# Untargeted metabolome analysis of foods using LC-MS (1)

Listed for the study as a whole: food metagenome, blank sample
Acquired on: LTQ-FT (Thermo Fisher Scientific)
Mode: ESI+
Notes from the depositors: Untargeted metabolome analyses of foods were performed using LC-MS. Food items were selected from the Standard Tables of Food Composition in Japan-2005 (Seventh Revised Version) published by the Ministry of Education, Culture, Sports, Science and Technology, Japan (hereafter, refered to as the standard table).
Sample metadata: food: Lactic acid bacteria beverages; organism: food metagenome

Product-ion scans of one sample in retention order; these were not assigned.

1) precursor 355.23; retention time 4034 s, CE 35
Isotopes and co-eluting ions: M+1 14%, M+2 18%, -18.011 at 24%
> 40 %: 337.214 | 10–40 %: 313.796 | ≤ 10 %: 225.136,338.169

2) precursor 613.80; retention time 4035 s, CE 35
> 40 %: 375.236,441.145,486.099,500.838,604.994 | 10–40 %: 261.895,409.941,433.926,556.137,596.892

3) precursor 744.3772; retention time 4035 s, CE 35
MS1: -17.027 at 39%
> 40 %: 270.292,275.735,319.361,454.313,714.366 | 10–40 %: 312.802,602.453

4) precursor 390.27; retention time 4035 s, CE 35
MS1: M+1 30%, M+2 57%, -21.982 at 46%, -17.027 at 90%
> 40 %: 341.327 | 10–40 %: 354.667,355.351,358.898,373.219 | ≤ 10 %: 171.219,223.077,299.674,361.206,372.157

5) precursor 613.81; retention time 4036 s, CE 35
> 40 %: 336.162,403.250,463.872,578.296,590.487,594.912,595.591 | 10–40 %: 325.197,433.299,434.289,441.676,456.377,493.210,567.008

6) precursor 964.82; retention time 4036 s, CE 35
> 40 %: 263.990,742.796,744.299,780.883,899.480,946.194

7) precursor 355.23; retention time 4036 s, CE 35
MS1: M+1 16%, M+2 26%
> 40 %: 337.284 | 10–40 %: 313.929 | ≤ 10 %: 327.214

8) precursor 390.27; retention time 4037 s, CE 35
> 40 %: 341.295 | 10–40 %: 345.153,355.209,372.318,373.041 | ≤ 10 %: 337.040,359.223,380.293,387.843

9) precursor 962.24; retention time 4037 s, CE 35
> 40 %: 863.323,882.911,926.532 | 10–40 %: 871.299,941.404

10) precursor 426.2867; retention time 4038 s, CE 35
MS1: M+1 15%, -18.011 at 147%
> 40 %: 408.101 | 10–40 %: 141.981,227.278,313.335,331.113,356.239,365.124,376.689,380.084,390.073,390.788,417.304 | ≤ 10 %: 284.912,305.266

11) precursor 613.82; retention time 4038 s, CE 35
> 40 %: 178.818,455.507,482.444,535.121,552.817,595.314

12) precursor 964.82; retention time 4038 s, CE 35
> 40 %: 707.013,900.880 | 10–40 %: 626.085,731.917,923.910 | ≤ 10 %: 946.465

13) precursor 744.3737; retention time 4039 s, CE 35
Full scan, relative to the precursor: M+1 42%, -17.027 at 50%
> 40 %: 505.307,522.991 | 10–40 %: 486.453,603.762,613.476,725.855,727.194

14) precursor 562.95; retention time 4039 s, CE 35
> 40 %: 545.606 | 10–40 %: 211.245,241.039,255.046,322.192,415.027,482.509,530.986 | ≤ 10 %: 403.000

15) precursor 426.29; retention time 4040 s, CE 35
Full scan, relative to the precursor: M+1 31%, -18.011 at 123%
> 40 %: 345.875,408.427 | 10–40 %: 357.297,368.134,377.258,409.204 | ≤ 10 %: 172.932,227.935,263.250,291.169,339.140,352.975,385.130,385.939

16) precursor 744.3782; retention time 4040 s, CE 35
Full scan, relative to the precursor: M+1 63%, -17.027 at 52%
> 40 %: 316.817,319.364,380.228,581.631,698.014,727.465 | 10–40 %: 311.845,312.802,409.222,523.333,555.802,708.255,725.718,731.104

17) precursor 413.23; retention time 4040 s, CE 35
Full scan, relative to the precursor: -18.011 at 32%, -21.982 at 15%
> 40 %: 325.285,395.383 | 10–40 %: 178.204,234.196,236.983,257.226,282.259,297.313,299.164,311.321,313.214,327.325,341.291,379.411

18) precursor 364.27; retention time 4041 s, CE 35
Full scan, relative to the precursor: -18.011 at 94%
> 40 %: 185.089,301.132,305.213,329.063,346.714 | 10–40 %: 125.090,133.116,160.967,169.017,204.948,273.099,292.184,317.123,322.914

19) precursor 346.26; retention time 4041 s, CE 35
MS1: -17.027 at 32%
> 40 %: 328.728 | 10–40 %: 199.962,205.116,257.190,287.326,288.187,291.017,297.042,311.285,314.980 | ≤ 10 %: 154.914,171.201,199.247,241.296

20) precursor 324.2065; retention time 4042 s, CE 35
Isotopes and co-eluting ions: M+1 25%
> 40 %: 268.126

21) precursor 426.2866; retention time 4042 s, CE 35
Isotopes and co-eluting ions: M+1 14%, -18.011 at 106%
> 40 %: 408.066 | 10–40 %: 146.983,242.982,253.143,276.294,279.319,323.261,336.290,349.141,385.132,390.107,391.196,398.167,409.000

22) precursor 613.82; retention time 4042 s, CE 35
> 40 %: 309.052,439.014,506.219,541.245,581.001 | 10–40 %: 353.678,467.422

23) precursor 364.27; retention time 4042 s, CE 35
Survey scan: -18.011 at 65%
> 40 %: 201.143,203.063,235.995,275.158,327.315,345.952,347.106 | 10–40 %: 287.074

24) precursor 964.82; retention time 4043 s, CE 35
> 40 %: 428.284,910.949,920.174 | 10–40 %: 352.117

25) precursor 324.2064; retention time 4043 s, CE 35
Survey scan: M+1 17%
> 40 %: 268.243

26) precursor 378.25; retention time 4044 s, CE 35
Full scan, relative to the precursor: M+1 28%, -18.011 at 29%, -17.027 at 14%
> 40 %: 342.711,360.040,361.034 | 10–40 %: 187.124,289.176,329.133 | ≤ 10 %: 151.056,157.989,159.162,185.231,220.985,265.076,275.959,347.136

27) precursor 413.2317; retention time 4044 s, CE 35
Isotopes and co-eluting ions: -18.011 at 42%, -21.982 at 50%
> 40 %: 395.309 | 10–40 %: 221.223,255.213,271.028,274.964,300.933,311.033,313.195,325.232,367.391,377.434,383.282,394.289,404.141

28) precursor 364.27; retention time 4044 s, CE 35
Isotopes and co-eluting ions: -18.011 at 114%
> 40 %: 305.274,315.115,328.888,346.058,347.099 | 10–40 %: 126.876,140.952,150.983,184.900,221.078,237.015,275.068,325.960,354.911

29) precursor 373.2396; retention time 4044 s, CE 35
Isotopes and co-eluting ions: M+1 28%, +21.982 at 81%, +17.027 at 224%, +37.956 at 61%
> 40 %: 355.294 | 10–40 %: 242.099,247.811,279.073,281.177,356.232 | ≤ 10 %: 122.861,177.202,182.892,228.998,245.218,319.220,329.132,336.910

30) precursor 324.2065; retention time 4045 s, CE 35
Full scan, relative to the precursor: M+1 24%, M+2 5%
> 40 %: 268.161

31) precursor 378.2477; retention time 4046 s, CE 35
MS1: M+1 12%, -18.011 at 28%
> 40 %: 342.816,360.062,361.008 | 10–40 %: 139.069,164.958,182.957,210.891,329.385,337.315,369.877 | ≤ 10 %: 209.189,225.063,290.085,325.082

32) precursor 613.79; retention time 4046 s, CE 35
> 40 %: 479.496,595.515 | 10–40 %: 191.215,213.918,395.162,497.603,586.250,596.369 | ≤ 10 %: 425.270,433.390,443.257,568.229

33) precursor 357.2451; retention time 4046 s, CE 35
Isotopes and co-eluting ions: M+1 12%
> 40 %: 341.143 | 10–40 %: 251.313,323.188 | ≤ 10 %: 193.202,265.009,296.678,297.351

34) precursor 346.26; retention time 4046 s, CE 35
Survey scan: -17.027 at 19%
> 40 %: 297.150,310.846,314.963,328.235 | 10–40 %: 162.013,198.868,204.993,211.171,238.962,248.224,256.033,279.159,293.243,329.018

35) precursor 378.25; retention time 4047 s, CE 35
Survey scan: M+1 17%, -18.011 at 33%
> 40 %: 207.081,342.996,360.138,361.157 | 10–40 %: 112.969,126.871,133.020,137.103,153.116,156.987,211.237,311.348,336.771,342.046

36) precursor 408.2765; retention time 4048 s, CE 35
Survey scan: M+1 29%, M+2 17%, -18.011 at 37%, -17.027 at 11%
> 40 %: 390.721 | 10–40 %: 227.241,318.272,341.387,363.995,366.914,372.741,391.447 | ≤ 10 %: 139.095,155.126,217.037,281.246,348.298,380.077

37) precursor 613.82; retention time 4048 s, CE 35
> 40 %: 425.082,433.016,484.368,577.182,579.234,595.056,596.173,604.514 | 10–40 %: 323.175,342.262,483.527,508.477,578.184,585.305

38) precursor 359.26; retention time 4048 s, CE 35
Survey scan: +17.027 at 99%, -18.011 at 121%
> 40 %: 341.109 | 10–40 %: 251.314 | ≤ 10 %: 247.140

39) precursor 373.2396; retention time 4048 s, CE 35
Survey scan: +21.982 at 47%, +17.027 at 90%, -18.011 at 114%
> 40 %: 355.270 | 10–40 %: 356.224 | ≤ 10 %: 168.973,230.940,259.295,299.181,337.339,342.772,364.954

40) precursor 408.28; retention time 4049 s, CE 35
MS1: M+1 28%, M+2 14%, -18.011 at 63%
> 40 %: 341.267,390.478 | 10–40 %: 225.023,226.792,267.172,285.248,323.672,355.164,357.082,358.993,378.843,391.307,392.275,393.148

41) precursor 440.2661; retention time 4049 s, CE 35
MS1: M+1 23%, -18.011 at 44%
> 40 %: 422.265 | 10–40 %: 201.983,211.150,237.010,241.133,295.189,330.966,337.323,365.155,394.014,395.186,398.802,402.099,405.328

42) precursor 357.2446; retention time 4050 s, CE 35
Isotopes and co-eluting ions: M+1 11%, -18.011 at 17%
> 40 %: 341.182 | ≤ 10 %: 231.013,310.112,323.304

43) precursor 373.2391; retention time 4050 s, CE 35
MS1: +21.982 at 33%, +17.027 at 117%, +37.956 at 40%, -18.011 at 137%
> 40 %: 355.359 | 10–40 %: 255.235,323.722,328.068,337.331,338.230,339.169 | ≤ 10 %: 183.093,186.945,197.014,201.059,208.048,227.014,327.223

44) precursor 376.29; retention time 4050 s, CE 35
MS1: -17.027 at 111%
> 40 %: 358.169,359.161 | 10–40 %: 133.131,226.891,284.913,305.199,313.308,327.011,341.401,356.127,367.186 | ≤ 10 %: 235.195,310.165,325.227

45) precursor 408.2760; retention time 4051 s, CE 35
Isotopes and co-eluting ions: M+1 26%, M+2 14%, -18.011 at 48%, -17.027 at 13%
> 40 %: 390.087,391.183 | 10–40 %: 157.059,223.240,237.102,241.156,257.096,285.330,287.070,296.138,318.197,330.685,359.346,366.925

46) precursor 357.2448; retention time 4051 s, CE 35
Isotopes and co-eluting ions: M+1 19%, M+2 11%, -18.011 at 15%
> 40 %: 339.252 | ≤ 10 %: 321.173

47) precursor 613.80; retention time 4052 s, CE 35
> 40 %: 341.266,391.429,448.392,488.197,547.291,579.033 | 10–40 %: 289.315,299.083,311.122,372.124,385.261,582.082,594.407,596.496

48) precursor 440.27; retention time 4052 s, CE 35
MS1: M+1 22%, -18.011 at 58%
> 40 %: 422.386 | 10–40 %: 248.981,251.813,279.129,281.209,295.323,322.885,324.305,365.990,385.122,390.030,404.728,405.390,421.670

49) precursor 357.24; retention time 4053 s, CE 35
> 40 %: 339.206 | ≤ 10 %: 321.259

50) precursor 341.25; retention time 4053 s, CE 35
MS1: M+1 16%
> 40 %: 323.336 | ≤ 10 %: 143.017,205.250,247.144,251.262,269.200,295.115

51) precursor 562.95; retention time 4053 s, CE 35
> 40 %: 419.510,489.686,516.161,527.396,532.769,545.344 | 10–40 %: 205.043,346.087,435.502,471.116,475.301,484.652,509.275,530.407

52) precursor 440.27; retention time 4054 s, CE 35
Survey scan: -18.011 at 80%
> 40 %: 203.147,395.241,422.720 | 10–40 %: 207.228,261.270,294.891,347.248,352.018,373.379,380.144,396.297,413.129,421.652 | ≤ 10 %: 291.096

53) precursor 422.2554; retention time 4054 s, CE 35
> 40 %: 275.346,285.230,294.351,321.355,337.234,404.437,405.116 | 10–40 %: 248.956,271.237,273.307,311.324,323.338,402.335,407.184

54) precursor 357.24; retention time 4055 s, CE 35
> 40 %: 339.269 | ≤ 10 %: 321.281

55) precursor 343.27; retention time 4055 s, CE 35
> 40 %: 325.269 | ≤ 10 %: 307.232

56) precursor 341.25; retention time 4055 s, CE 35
> 40 %: 323.231 | ≤ 10 %: 247.278,280.246,295.108

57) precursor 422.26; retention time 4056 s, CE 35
> 40 %: 404.154 | 10–40 %: 160.998,267.293,285.138,311.319,319.267,332.375,337.230,350.997,366.225,373.003,387.173,391.069,405.055

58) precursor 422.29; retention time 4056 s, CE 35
> 40 %: 247.112,283.062,285.177,318.790,337.300,364.123,373.204 | 10–40 %: 369.922,383.014,391.414,403.990

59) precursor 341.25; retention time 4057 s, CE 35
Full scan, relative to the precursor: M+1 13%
> 40 %: 323.286 | ≤ 10 %: 247.271

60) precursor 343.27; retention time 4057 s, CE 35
> 40 %: 325.351

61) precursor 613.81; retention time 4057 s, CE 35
> 40 %: 518.182,577.904,595.487,596.268 | 10–40 %: 445.391,559.984

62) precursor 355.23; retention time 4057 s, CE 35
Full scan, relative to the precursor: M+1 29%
> 40 %: 313.849,337.274 | 10–40 %: 331.762 | ≤ 10 %: 319.339

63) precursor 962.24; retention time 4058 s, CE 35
> 40 %: 595.585,692.998,931.855 | 10–40 %: 943.283

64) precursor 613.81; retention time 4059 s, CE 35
> 40 %: 391.325,484.357,485.852,515.368,596.071 | 10–40 %: 193.876,448.403,471.063

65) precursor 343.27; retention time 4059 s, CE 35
> 40 %: 325.230

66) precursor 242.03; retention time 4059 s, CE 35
> 40 %: 200.845,224.169 | 10–40 %: 206.213,211.016,214.036,224.997,232.089 | ≤ 10 %: 127.144,162.093,175.888,196.124

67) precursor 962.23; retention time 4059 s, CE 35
> 40 %: 742.882,831.107 | 10–40 %: 517.866,784.155

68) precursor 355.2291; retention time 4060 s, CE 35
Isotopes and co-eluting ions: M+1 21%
> 40 %: 337.248 | 10–40 %: 313.714 | ≤ 10 %: 319.256,338.106

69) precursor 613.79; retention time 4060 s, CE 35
> 40 %: 447.488,451.116,551.136,554.838,556.424,572.168,581.289 | 10–40 %: 226.127,338.332,418.241,433.273,596.312

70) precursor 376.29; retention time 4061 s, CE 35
> 40 %: 358.358,359.252 | 10–40 %: 155.129,157.150,175.178,263.212,269.186,277.267,291.323,311.014,312.845,326.770,338.339,341.039

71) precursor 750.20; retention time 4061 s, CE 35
> 40 %: 545.462,709.023,723.124,732.375 | 10–40 %: 320.011,371.275,561.537,567.735,570.205,590.297,628.333,645.530,714.038,733.387

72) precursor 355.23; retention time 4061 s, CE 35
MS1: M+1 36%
> 40 %: 337.297 | 10–40 %: 313.848 | ≤ 10 %: 261.309,295.006,309.342,327.275,346.095

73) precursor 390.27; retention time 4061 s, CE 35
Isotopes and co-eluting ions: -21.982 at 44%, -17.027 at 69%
> 40 %: 341.351 | 10–40 %: 355.123,359.043,373.369 | ≤ 10 %: 249.107,301.217,327.082,329.038,337.026,362.959,372.294

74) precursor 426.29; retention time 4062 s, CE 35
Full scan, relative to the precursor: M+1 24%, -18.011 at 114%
> 40 %: 390.687,408.233,409.177 | 10–40 %: 251.124,262.886,329.286,338.048,341.196,362.971,380.818,389.995,395.374,399.290 | ≤ 10 %: 368.318

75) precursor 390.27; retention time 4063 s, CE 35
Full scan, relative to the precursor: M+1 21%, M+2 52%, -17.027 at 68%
> 40 %: 341.200,355.354 | 10–40 %: 359.073,372.098,372.994 | ≤ 10 %: 168.967,182.971,217.013,281.177,298.315,323.371,345.340,348.158

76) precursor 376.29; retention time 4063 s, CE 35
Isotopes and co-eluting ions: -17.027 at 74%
> 40 %: 340.985,358.046,359.085 | 10–40 %: 127.108,155.174,169.147,327.103 | ≤ 10 %: 175.146,181.159,203.219,217.959,226.850,305.286,347.920

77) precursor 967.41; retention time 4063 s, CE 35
> 40 %: 949.328,956.217 | 10–40 %: 379.355,712.889,814.054

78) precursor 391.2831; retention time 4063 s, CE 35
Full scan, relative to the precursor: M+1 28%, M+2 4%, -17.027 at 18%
> 40 %: 148.984,166.912,343.195,374.356,375.340,384.067 | 10–40 %: 134.970,149.921,160.967,199.058,254.991,278.878,280.064,356.748

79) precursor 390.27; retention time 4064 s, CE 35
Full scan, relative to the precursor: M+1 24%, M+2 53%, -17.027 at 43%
> 40 %: 341.234,355.198,359.170 | 10–40 %: 366.690,373.279 | ≤ 10 %: 137.052,192.172,306.079,309.147,316.247,317.386

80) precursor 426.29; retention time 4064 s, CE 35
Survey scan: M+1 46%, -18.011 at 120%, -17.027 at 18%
> 40 %: 321.140,332.006,390.773,409.015 | 10–40 %: 175.038,313.377,319.371,326.206,339.182,368.054,380.118,382.223,386.128,407.742

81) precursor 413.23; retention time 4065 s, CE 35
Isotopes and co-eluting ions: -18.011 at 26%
> 40 %: 395.311 | 10–40 %: 255.194,299.288,325.309,327.261,377.294 | ≤ 10 %: 241.097,269.098,276.121,283.279,285.188,309.886,341.383,352.213

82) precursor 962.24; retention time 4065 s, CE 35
> 40 %: 604.852,826.469,907.782 | 10–40 %: 633.371,828.227,942.852

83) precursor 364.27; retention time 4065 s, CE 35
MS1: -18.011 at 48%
> 40 %: 346.036,347.162 | 10–40 %: 133.141,162.034,216.816,305.219,314.906,328.785,333.175,355.249 | ≤ 10 %: 171.082,220.918,233.927,323.253

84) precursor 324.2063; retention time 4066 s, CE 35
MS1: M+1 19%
> 40 %: 268.197

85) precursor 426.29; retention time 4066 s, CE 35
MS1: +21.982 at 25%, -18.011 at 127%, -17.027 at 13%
> 40 %: 133.021,331.070,343.199,367.186,408.305 | 10–40 %: 134.904,140.887,268.256,312.216,334.196,350.220,359.366,377.110,390.987

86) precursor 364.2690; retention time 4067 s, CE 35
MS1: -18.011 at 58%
> 40 %: 203.016,346.076,347.141 | 10–40 %: 184.986,235.149,237.071,274.903,305.204,315.199 | ≤ 10 %: 245.263,272.244,317.342,323.046,328.964

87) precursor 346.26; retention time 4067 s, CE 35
> 40 %: 297.241,327.972,328.931 | 10–40 %: 155.030,209.039,249.111,279.213,283.223,293.185,315.201 | ≤ 10 %: 135.181,287.072,318.995,322.932

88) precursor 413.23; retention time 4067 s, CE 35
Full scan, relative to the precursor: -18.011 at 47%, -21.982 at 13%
> 40 %: 395.264 | 10–40 %: 297.203,299.114,301.189,313.187,325.334,353.363,367.399 | ≤ 10 %: 212.116,265.114,283.222,311.241,319.305,327.380

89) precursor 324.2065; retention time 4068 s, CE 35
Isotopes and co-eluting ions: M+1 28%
> 40 %: 268.162

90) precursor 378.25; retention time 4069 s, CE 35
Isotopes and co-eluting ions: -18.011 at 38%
> 40 %: 122.892,342.923,361.244 | 10–40 %: 118.838,145.160,157.207,219.179,282.998 | ≤ 10 %: 116.892,133.098,149.029,163.040,167.175,210.998

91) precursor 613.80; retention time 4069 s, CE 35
> 40 %: 577.415,608.223 | 10–40 %: 270.987,301.348,355.229,394.929,545.287,591.215,595.536 | ≤ 10 %: 433.067,474.489
